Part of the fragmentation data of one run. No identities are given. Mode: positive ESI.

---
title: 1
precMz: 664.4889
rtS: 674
mz_values: [117.0913,389.2528,409.2693,438.2903,447.2955,467.3108,496.3336,505.3355,563.3773,621.4230]
intensity_values: [60,59,46,45,100,57,44,61,67,57]

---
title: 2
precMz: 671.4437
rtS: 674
mz_values: [174.0732,203.0943,249.0626,621.4176,667.4590,667.7941,668.1276,668.4628,668.7987,669.1301]
intensity_values: [4,5,4,4,8,80,100,67,19,7]

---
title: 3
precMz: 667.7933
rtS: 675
mz_values: [389.2522,409.2704,438.2882,447.2951,467.3102,496.3308,505.3364,563.3768,621.4205,667.7933]
intensity_values: [6,5,6,8,5,5,7,5,6,100]

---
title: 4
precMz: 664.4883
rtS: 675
mz_values: [117.0910,175.1341,389.2516,409.2680,438.2907,447.2933,467.3131,505.3365,563.3820,621.4187]
intensity_values: [64,61,77,60,83,99,69,100,72,97]

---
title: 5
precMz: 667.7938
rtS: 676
mz_values: [380.2456,389.2541,409.2704,438.2906,447.2941,467.3118,505.3370,563.3794,621.4207,667.7938]
intensity_values: [5,6,5,7,9,6,6,6,7,100]

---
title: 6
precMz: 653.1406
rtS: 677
mz_values: [108.0867,115.0761,117.0922,137.1078,166.1307,175.1347,337.1055,338.1089,447.2992,621.4174]
intensity_values: [18,8,17,7,8,10,100,25,9,9]

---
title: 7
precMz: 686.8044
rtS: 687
mz_values: [117.0904,380.2511,389.2511,438.2901,447.2929,505.3339,563.3772,621.4146,679.4636,686.8068]
intensity_values: [5,5,8,6,8,7,6,8,8,100]

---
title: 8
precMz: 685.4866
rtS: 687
mz_values: [117.0908,380.2494,389.2521,438.2897,447.2950,467.3142,496.3328,505.3322,563.3815,679.4626]
intensity_values: [80,80,79,77,92,67,61,67,61,100]

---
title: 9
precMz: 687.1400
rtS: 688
mz_values: [389.2519,409.2710,438.2919,447.2971,467.3107,496.3328,505.3360,621.4276,679.4586,687.1401]
intensity_values: [6,6,7,8,6,5,6,5,6,100]

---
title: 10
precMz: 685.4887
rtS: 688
mz_values: [117.0908,389.2531,409.2669,438.2872,447.2935,467.3136,496.3325,505.3355,563.3752,679.4617]
intensity_values: [69,76,78,94,94,66,77,100,75,99]

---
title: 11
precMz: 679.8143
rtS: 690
mz_values: [117.0913,175.1345,337.1060,365.1366,366.1409,389.2533,409.2730,447.2943,467.3096,505.3345]
intensity_values: [12,12,61,100,22,14,12,13,11,13]

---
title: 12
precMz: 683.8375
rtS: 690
mz_values: [117.0912,389.2529,409.2683,438.2914,447.2966,467.3132,496.3312,505.3355,621.4194,679.4651]
intensity_values: [92,99,79,98,97,95,80,90,100,91]

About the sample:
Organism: Homo sapiens
Instrument: maXis
Preparation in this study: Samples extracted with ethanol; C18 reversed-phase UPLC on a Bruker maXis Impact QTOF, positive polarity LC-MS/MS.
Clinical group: healthy late preterm infant
Material: oral cavity swab
Method: C18 RP-UPLC maXis Impact positive mode
Tags: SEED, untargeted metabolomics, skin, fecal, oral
